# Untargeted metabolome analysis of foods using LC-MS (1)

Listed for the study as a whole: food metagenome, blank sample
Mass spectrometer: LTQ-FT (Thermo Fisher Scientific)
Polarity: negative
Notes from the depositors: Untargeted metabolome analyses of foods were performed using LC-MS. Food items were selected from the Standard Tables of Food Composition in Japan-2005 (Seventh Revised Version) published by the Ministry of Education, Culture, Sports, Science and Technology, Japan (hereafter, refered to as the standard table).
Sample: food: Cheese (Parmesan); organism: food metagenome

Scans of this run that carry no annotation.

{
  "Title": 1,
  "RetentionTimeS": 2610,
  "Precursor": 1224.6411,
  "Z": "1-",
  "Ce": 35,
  "mzs": [518.373,762.437,763.561,829.474,846.552,925.504,1024.505,1025.683,1039.544,1040.581,1051.531,1069.589,1070.651,1194.598,1195.618,1206.649,1207.556,1209.719],
  "intensities": [346,651,208,125,114,274,117,138,348,162,226,1000,512,915,464,674,414,123]
}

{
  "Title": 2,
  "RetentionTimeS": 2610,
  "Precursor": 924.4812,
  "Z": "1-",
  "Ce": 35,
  "mzs": [456.466,508.468,552.251,680.436,728.451,795.549,880.656,906.491],
  "intensities": [60,119,102,47,113,1000,56,197]
}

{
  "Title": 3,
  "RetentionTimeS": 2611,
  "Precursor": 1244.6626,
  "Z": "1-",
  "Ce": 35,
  "mzs": [643.448,771.467,789.635,869.507,1037.567,1061.610,1079.646,1184.677,1202.689,1208.623,1209.585,1226.643,1227.620],
  "intensities": [61,367,70,33,99,35,130,39,63,31,105,1000,126]
}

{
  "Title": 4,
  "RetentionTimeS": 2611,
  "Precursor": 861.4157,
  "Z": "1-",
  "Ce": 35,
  "mzs": [358.161,455.296,473.243,501.335,584.401,601.433,668.406,712.398,799.543,843.454],
  "intensities": [152,42,260,139,47,30,105,263,61,1000]
}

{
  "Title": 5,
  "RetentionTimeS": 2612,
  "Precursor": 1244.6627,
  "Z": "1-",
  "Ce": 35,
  "mzs": [643.425,771.475,789.480,1037.693,1061.617,1079.657,1184.634,1202.660,1208.741,1209.608,1226.649,1227.702],
  "intensities": [53,392,76,74,33,147,35,77,40,125,1000,158]
}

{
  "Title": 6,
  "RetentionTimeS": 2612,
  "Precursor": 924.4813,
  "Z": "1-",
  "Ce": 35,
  "mzs": [508.384,552.354,680.552,728.505,795.492,880.491,906.532],
  "intensities": [105,96,50,92,1000,65,192]
}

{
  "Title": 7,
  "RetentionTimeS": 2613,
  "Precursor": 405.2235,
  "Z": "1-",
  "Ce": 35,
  "mzs": [202.104],
  "intensities": [1000]
}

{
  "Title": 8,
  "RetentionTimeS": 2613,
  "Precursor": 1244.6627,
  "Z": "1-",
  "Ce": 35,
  "mzs": [643.424,771.496,772.498,789.537,1037.524,1061.578,1079.601,1080.586,1184.677,1202.653,1208.803,1209.624,1210.630,1226.651,1227.635,1228.666],
  "intensities": [52,372,99,93,78,32,140,41,31,67,40,104,60,1000,541,47]
}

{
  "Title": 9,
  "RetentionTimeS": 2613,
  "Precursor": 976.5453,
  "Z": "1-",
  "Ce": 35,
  "mzs": [324.271,411.315,441.328,517.416,534.412,551.426,662.391,776.497,946.561,958.598,959.538,960.848],
  "intensities": [74,77,54,153,860,278,47,1000,611,291,235,58]
}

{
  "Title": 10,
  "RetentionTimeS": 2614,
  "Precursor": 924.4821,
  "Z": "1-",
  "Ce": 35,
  "mzs": [456.288,508.440,552.328,599.496,680.434,728.514,795.438,880.597,906.433],
  "intensities": [39,99,96,33,46,102,1000,65,182]
}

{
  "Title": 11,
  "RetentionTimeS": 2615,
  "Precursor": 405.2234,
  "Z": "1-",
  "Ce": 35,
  "mzs": [202.098],
  "intensities": [1000]
}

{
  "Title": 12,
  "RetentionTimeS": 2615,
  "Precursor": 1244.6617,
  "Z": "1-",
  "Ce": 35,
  "mzs": [626.471,643.540,771.540,789.617,1019.531,1037.679,1061.593,1079.660,1184.628,1202.732,1208.788,1209.635,1226.634,1227.647],
  "intensities": [30,49,341,77,33,79,35,117,44,65,43,109,1000,178]
}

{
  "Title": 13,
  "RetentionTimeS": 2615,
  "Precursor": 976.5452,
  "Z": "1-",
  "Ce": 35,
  "mzs": [324.274,411.368,437.325,441.253,517.375,534.420,551.512,662.506,679.528,776.471,946.568,958.550,959.546],
  "intensities": [39,61,35,45,142,740,254,41,31,1000,550,292,231]
}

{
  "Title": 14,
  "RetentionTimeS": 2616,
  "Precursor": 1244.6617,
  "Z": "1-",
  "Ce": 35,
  "mzs": [643.450,771.451,772.569,789.535,869.435,1037.500,1038.681,1061.545,1079.596,1080.545,1202.654,1208.868,1209.649,1210.606,1226.650,1227.633,1228.608],
  "intensities": [58,397,109,69,35,101,31,39,132,40,67,41,103,66,1000,568,75]
}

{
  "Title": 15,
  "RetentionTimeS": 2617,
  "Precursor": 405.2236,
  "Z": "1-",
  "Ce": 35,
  "mzs": [202.090],
  "intensities": [1000]
}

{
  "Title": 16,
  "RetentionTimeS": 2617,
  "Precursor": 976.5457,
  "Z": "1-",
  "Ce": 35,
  "mzs": [324.333,411.256,437.351,441.348,517.343,534.409,551.498,662.502,679.434,759.576,776.499,946.540,958.585,959.497],
  "intensities": [33,63,32,45,162,792,307,66,31,31,1000,529,304,257]
}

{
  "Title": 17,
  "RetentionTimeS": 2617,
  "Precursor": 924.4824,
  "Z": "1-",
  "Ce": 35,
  "mzs": [440.444,456.280,508.433,509.543,552.277,553.380,599.516,680.414,728.433,729.570,795.505,796.493,880.579,906.461,907.523],
  "intensities": [42,39,82,34,89,36,31,59,92,38,1000,464,46,181,100]
}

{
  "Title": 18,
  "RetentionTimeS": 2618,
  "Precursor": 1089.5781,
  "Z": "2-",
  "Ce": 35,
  "mzs": [773.421,787.499,790.535,918.537,919.527,936.517,1016.331,1068.911,1071.925,1072.581,1145.673,1146.648,1242.631,1243.631,1373.612,1374.742,1388.750,1976.279],
  "intensities": [155,213,214,873,347,157,110,388,96,134,194,92,1000,493,296,155,163,201]
}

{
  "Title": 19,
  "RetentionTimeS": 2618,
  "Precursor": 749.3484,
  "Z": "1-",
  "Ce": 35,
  "mzs": [261.206,275.179,277.128,358.324,372.266,375.334,376.320,489.332,505.293,546.346,586.396,590.370,634.431,651.481,687.367,705.443,731.386],
  "intensities": [490,59,100,53,138,80,51,157,34,72,65,207,65,82,59,82,1000]
}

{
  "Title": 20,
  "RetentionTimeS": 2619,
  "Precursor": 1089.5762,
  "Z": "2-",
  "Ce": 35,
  "mzs": [773.472,787.496,790.531,918.529,919.521,936.563,1016.490,1060.424,1068.908,1072.560,1145.705,1146.838,1242.642,1243.675,1373.605,1374.746,1388.730,1389.760],
  "intensities": [136,237,200,976,336,167,93,85,486,217,243,104,1000,581,260,130,162,88]
}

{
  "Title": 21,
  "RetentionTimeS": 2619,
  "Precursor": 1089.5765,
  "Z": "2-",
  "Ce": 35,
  "mzs": [693.461,773.464,787.602,790.498,918.567,919.616,936.524,1068.858,1072.093,1145.709,1242.638,1243.687,1356.603,1370.701,1373.661,1374.751,1388.790,1963.242],
  "intensities": [77,168,158,233,906,128,178,363,208,237,1000,240,87,74,280,104,167,390]
}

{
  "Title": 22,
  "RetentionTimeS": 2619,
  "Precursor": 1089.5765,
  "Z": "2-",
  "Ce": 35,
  "mzs": [787.494,790.457,918.525,919.585,936.584,1068.894,1071.980,1072.906,1145.626,1146.684,1242.641,1243.666,1244.690,1373.870,1374.749,1388.656,1389.759,1981.955],
  "intensities": [190,244,1000,452,156,481,136,201,165,134,999,624,157,277,167,139,111,280]
}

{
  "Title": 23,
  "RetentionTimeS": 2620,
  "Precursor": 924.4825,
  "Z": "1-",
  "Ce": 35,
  "mzs": [456.411,508.391,552.276,553.291,680.452,728.428,729.466,795.458,796.502,880.663,906.471,907.473],
  "intensities": [37,102,108,33,46,96,35,1000,458,44,180,92]
}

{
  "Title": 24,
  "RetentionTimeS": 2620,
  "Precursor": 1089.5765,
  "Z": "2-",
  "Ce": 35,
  "mzs": [787.499,788.526,790.496,791.577,918.609,919.579,920.592,937.547,1069.477,1072.855,1073.671,1146.714,1242.627,1243.644,1244.675,1374.686,1375.734,1389.697],
  "intensities": [165,140,172,205,625,825,350,151,601,381,216,169,584,1000,547,285,144,190]
}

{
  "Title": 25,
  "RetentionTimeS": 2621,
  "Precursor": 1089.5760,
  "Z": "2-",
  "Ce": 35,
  "mzs": [773.471,787.586,790.483,918.504,919.587,936.501,937.630,1068.873,1072.145,1072.954,1145.620,1146.670,1242.720,1243.657,1373.772,1374.738,1388.694,1389.672],
  "intensities": [109,280,253,853,334,126,87,396,138,203,199,115,1000,480,300,162,198,97]
}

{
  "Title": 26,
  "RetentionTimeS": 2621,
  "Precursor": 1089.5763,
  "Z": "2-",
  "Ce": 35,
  "mzs": [693.579,773.496,787.480,790.482,918.534,919.560,936.646,1016.589,1068.731,1072.107,1145.610,1242.618,1243.629,1370.664,1373.684,1374.692,1388.701,1485.681],
  "intensities": [85,101,193,239,888,134,156,77,385,191,221,1000,193,78,333,75,163,75]
}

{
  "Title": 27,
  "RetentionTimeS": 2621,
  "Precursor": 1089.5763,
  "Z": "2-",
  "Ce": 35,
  "mzs": [773.545,787.515,790.525,918.561,919.606,936.535,1068.913,1069.732,1072.405,1073.246,1145.668,1146.623,1242.668,1243.632,1244.650,1373.671,1374.693,1389.717],
  "intensities": [154,217,257,1000,542,212,437,162,252,137,218,157,997,701,197,365,219,161]
}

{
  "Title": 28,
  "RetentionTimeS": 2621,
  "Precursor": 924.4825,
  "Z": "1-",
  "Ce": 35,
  "mzs": [440.486,456.361,508.455,552.249,553.299,680.395,728.445,729.550,795.528,796.485,880.687,906.476,907.477],
  "intensities": [44,30,86,106,39,47,95,54,1000,480,64,170,107]
}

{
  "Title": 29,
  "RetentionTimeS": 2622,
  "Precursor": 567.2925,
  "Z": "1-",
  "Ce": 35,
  "mzs": [324.244,452.263],
  "intensities": [1000,974]
}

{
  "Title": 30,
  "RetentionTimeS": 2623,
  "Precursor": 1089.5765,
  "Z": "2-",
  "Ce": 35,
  "mzs": [693.615,773.438,787.483,790.513,918.514,919.525,936.547,1016.495,1068.776,1072.018,1072.769,1145.602,1242.652,1243.653,1373.696,1388.714,1485.670,1955.820],
  "intensities": [71,142,175,207,780,151,173,77,342,183,125,241,1000,225,227,164,63,64]
}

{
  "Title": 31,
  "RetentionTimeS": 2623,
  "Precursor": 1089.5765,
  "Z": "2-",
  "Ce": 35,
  "mzs": [773.495,787.517,790.449,918.547,919.583,936.570,1068.625,1069.313,1072.105,1072.843,1145.658,1242.633,1243.670,1244.670,1373.714,1374.658,1388.758,1389.751],
  "intensities": [127,190,291,870,540,161,131,379,120,241,171,1000,635,179,240,191,130,125]
}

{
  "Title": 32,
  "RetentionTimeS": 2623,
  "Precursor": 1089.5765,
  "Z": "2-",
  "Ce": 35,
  "mzs": [787.475,790.540,791.498,918.536,919.566,920.563,937.520,1069.401,1072.458,1073.291,1146.675,1242.652,1243.661,1244.647,1373.687,1374.686,1375.637,1389.661],
  "intensities": [212,202,139,704,782,308,143,478,164,304,208,548,1000,534,151,324,268,161]
}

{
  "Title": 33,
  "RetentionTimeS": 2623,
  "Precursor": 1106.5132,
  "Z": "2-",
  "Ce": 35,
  "mzs": [525.315,1005.657,1060.839,1062.825,1066.968,1069.884,1073.832,1075.848,1076.684,1082.906,1084.802,1088.857,1089.617,1090.560,1091.758,1687.700,1688.807,1997.097],
  "intensities": [85,110,149,98,67,105,92,463,56,514,1000,262,93,88,351,166,70,191]
}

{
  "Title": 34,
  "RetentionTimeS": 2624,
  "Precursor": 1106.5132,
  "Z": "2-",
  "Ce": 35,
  "mzs": [983.616,1005.636,1023.503,1060.563,1062.607,1067.147,1073.446,1075.714,1076.484,1082.704,1083.412,1084.643,1088.739,1090.536,1091.610,1122.559,1687.935,1688.949],
  "intensities": [58,121,55,101,100,72,99,423,69,294,62,1000,158,75,175,68,132,74]
}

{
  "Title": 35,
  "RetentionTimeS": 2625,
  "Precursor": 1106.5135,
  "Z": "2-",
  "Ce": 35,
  "mzs": [525.281,1005.786,1054.879,1060.838,1062.866,1067.244,1069.845,1075.518,1076.158,1082.839,1083.968,1084.814,1088.362,1089.123,1090.476,1091.738,1687.688,1688.724],
  "intensities": [99,119,113,181,138,63,144,197,393,436,68,1000,91,322,85,329,159,90]
}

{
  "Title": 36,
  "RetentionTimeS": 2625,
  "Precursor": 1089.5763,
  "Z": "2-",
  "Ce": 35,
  "mzs": [787.514,790.513,791.560,918.543,919.551,920.548,1069.357,1072.920,1073.722,1145.677,1146.743,1242.784,1243.720,1244.683,1373.797,1374.706,1375.642,1389.755],
  "intensities": [193,285,215,733,940,339,625,354,159,181,180,780,1000,596,235,295,186,260]
}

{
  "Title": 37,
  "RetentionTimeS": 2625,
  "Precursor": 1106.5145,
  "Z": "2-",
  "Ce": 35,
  "mzs": [525.405,1005.635,1045.690,1053.869,1060.682,1062.540,1066.846,1069.653,1073.774,1075.723,1082.699,1084.624,1088.895,1089.582,1090.576,1091.573,1122.567,1687.628],
  "intensities": [120,156,91,61,179,109,135,158,63,392,434,1000,343,71,119,337,65,160]
}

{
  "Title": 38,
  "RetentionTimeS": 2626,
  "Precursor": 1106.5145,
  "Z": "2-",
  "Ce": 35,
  "mzs": [525.314,978.604,1005.864,1060.790,1062.805,1069.767,1075.798,1076.678,1082.491,1083.251,1084.798,1085.640,1088.904,1089.743,1091.819,1092.720,1687.715,1688.673],
  "intensities": [105,94,123,117,104,109,376,209,166,323,1000,220,253,198,370,74,151,97]
}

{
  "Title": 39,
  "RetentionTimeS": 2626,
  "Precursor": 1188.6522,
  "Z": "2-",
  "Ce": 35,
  "mzs": [1166.723],
  "intensities": [1000]
}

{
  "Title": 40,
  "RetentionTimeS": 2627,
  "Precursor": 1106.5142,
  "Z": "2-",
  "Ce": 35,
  "mzs": [525.343,1005.562,1045.848,1055.245,1060.499,1061.112,1069.802,1073.760,1075.833,1082.875,1083.907,1084.793,1088.842,1089.528,1090.447,1091.755,1687.671,1688.837],
  "intensities": [94,77,69,73,126,135,147,98,492,469,86,1000,286,111,108,394,147,82]
}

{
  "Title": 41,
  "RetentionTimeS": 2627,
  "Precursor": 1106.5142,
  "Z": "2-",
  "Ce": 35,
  "mzs": [525.285,1005.479,1045.569,1060.621,1062.549,1066.746,1069.522,1073.570,1075.617,1082.491,1083.122,1084.543,1085.185,1088.753,1090.648,1091.611,1122.646,1687.714],
  "intensities": [117,106,88,217,76,94,135,82,593,273,150,1000,98,384,94,267,82,241]
}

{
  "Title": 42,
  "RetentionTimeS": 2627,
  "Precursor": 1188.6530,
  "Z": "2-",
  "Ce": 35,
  "mzs": [1166.771],
  "intensities": [1000]
}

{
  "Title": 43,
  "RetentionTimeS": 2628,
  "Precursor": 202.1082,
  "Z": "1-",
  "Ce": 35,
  "mzs": [113.982,115.067,129.987,130.998,141.116,158.134,159.139],
  "intensities": [36,65,96,194,67,134,1000]
}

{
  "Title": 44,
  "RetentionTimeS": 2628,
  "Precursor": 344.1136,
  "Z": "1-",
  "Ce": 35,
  "mzs": [161.986,163.076,180.099,192.037,238.050,282.150,300.134],
  "intensities": [33,89,185,230,184,1000,900]
}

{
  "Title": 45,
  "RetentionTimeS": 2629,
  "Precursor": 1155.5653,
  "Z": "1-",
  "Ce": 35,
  "mzs": [649.452,927.577,957.567,969.492,987.516,1107.616,1119.489,1125.638,1137.073,1137.711],
  "intensities": [69,64,226,262,1000,105,30,153,74,355]
}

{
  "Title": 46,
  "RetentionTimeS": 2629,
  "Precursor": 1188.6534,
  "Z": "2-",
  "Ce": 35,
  "mzs": [1166.707],
  "intensities": [1000]
}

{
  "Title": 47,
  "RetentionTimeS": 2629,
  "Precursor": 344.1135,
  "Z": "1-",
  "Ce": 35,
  "mzs": [162.102,163.091,180.018,192.137,238.086,282.154,300.231],
  "intensities": [46,86,135,197,189,1000,869]
}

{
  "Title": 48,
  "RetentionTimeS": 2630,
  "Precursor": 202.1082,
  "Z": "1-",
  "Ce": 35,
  "mzs": [114.008,115.076,130.043,131.028,141.035,158.120,159.077,185.092],
  "intensities": [42,76,107,200,68,149,1000,42]
}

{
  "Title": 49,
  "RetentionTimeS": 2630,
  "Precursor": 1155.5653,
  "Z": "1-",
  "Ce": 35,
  "mzs": [649.409,927.539,957.522,958.563,969.510,970.576,987.500,988.542,1107.527,1119.530,1125.584,1137.501,1138.525],
  "intensities": [38,51,156,43,230,70,1000,240,33,50,104,300,119]
}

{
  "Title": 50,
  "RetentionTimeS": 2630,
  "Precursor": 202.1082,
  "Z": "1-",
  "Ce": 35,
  "mzs": [113.973,130.016,140.119,158.041,184.135],
  "intensities": [92,256,60,1000,41]
}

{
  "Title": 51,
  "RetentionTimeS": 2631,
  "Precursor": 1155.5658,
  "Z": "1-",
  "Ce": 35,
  "mzs": [649.498,927.361,957.514,969.499,987.477,1107.569,1119.621,1125.567,1137.471],
  "intensities": [47,46,219,258,1000,52,69,100,404]
}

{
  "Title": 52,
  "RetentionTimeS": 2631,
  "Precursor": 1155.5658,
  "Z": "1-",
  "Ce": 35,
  "mzs": [649.493,927.462,957.535,958.626,969.511,970.549,987.519,988.548,1107.532,1119.513,1125.593,1126.595,1137.546,1138.533],
  "intensities": [35,59,161,33,250,55,1000,201,41,63,97,31,368,108]
}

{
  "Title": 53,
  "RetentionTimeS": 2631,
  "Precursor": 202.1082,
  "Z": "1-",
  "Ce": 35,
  "mzs": [114.055,115.027,130.084,131.011,141.027,158.174,159.095,185.127],
  "intensities": [37,63,104,211,76,191,1000,50]
}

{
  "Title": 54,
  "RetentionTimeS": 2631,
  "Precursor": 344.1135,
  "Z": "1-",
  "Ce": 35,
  "mzs": [162.020,162.970,179.968,192.056,238.168,282.205,300.180],
  "intensities": [42,88,169,229,162,1000,936]
}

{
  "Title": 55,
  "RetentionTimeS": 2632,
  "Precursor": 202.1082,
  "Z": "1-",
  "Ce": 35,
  "mzs": [113.967,130.012,140.066,158.037],
  "intensities": [93,253,69,1000]
}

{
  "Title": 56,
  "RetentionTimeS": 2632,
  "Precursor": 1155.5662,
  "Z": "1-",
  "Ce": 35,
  "mzs": [649.459,927.515,957.583,969.470,987.515,1107.561,1119.503,1125.607,1137.521],
  "intensities": [42,47,189,260,1000,50,76,106,400]
}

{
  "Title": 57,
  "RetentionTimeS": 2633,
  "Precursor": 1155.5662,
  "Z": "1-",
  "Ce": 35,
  "mzs": [649.447,927.457,957.535,958.554,969.476,970.516,987.506,988.492,1107.552,1119.547,1125.545,1126.615,1137.550,1138.518],
  "intensities": [41,46,167,50,220,70,1000,228,41,53,97,37,368,121]
}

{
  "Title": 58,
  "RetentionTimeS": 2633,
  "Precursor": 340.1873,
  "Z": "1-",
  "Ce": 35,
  "mzs": [115.975,223.108,296.255],
  "intensities": [117,1000,108]
}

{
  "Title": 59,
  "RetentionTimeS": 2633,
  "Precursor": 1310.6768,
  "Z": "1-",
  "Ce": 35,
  "mzs": [893.847,1047.508,1132.374,1163.227,1164.730,1173.624,1195.631,1243.670,1249.057,1270.860,1275.810,1288.446,1291.802,1293.068],
  "intensities": [257,390,259,591,868,135,281,980,160,615,569,1000,170,113]
}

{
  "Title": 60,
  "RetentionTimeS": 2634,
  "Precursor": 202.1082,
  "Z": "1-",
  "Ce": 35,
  "mzs": [114.068,130.018,140.141,158.091,184.071],
  "intensities": [98,294,56,1000,43]
}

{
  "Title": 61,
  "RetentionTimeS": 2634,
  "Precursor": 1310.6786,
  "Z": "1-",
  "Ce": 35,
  "mzs": [809.492,1176.787,1203.005,1249.611,1255.465,1265.838,1266.674,1291.415,1292.734,1293.530],
  "intensities": [46,152,75,181,123,198,1000,385,265,79]
}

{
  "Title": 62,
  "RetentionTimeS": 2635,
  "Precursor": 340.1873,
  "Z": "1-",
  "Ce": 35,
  "mzs": [115.973,223.076,296.288],
  "intensities": [120,1000,100]
}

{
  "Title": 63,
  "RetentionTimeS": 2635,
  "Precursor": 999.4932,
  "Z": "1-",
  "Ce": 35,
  "mzs": [477.362,592.429,607.390,657.429,770.415,866.504,884.473,981.386],
  "intensities": [87,52,87,48,181,141,1000,305]
}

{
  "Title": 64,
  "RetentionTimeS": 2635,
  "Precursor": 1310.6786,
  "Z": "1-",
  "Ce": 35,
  "mzs": [584.596,1002.632,1162.327,1267.823,1280.941],
  "intensities": [706,455,164,1000,444]
}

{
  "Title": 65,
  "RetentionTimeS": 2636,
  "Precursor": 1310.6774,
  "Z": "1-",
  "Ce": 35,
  "mzs": [1121.777,1165.010,1177.876,1252.156,1265.566,1291.865,1292.704],
  "intensities": [877,236,101,738,1000,181,778]
}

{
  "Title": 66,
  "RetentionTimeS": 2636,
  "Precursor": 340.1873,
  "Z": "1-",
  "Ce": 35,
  "mzs": [116.033,223.166,296.218],
  "intensities": [105,1000,90]
}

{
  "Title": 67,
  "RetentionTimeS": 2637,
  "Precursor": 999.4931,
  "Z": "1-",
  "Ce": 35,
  "mzs": [477.399,577.364,592.470,607.487,657.427,770.391,866.572,884.576,981.504],
  "intensities": [86,32,47,59,46,131,169,1000,270]
}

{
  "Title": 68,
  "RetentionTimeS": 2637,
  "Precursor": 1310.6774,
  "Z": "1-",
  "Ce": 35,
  "mzs": [991.751,997.649,1068.305,1106.666,1112.669,1133.469,1144.169,1157.222,1163.913,1183.606,1195.052,1249.223,1266.308,1289.196,1290.808,1292.309],
  "intensities": [339,348,174,118,458,127,484,193,205,165,495,277,800,1000,334,184]
}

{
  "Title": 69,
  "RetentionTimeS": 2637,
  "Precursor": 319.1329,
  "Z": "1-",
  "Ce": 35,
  "mzs": [115.960,148.028,184.092,202.031,247.163,275.262],
  "intensities": [390,52,71,1000,63,116]
}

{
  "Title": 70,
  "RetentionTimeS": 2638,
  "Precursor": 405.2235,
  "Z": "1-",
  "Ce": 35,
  "mzs": [202.122],
  "intensities": [1000]
}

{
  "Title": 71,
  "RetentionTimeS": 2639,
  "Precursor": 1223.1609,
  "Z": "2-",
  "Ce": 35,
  "mzs": [879.624,880.712,1053.457,1062.091,1068.371,1077.413,1086.321,1094.916,1190.519,1193.404,1199.496,1202.471,1205.126,1205.839,1208.471,1530.624,1548.635,1773.956],
  "intensities": [412,124,106,104,104,598,209,144,281,307,1000,430,188,634,620,96,170,157]
}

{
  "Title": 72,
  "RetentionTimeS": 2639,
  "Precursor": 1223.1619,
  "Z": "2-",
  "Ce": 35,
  "mzs": [879.602,880.685,1062.813,1077.072,1077.678,1086.010,1086.623,1094.877,1190.875,1193.491,1199.480,1200.223,1202.219,1202.900,1205.212,1205.908,1208.421,1209.182],
  "intensities": [445,190,178,298,515,273,182,197,351,312,1000,440,280,421,283,803,728,236]
}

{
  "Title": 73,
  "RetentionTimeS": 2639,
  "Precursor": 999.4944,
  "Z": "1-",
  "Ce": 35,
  "mzs": [477.388,592.491,607.425,657.487,770.437,866.522,884.476,981.515],
  "intensities": [78,55,60,50,156,130,1000,288]
}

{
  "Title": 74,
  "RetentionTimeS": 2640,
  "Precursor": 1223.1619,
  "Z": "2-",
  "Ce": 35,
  "mzs": [879.586,1053.022,1062.189,1068.378,1077.131,1086.133,1094.676,1129.113,1190.367,1193.136,1196.439,1199.303,1202.191,1205.373,1208.305,1548.680,1773.913,1843.838],
  "intensities": [504,129,169,137,667,322,210,105,211,218,142,1000,589,811,678,287,199,119]
}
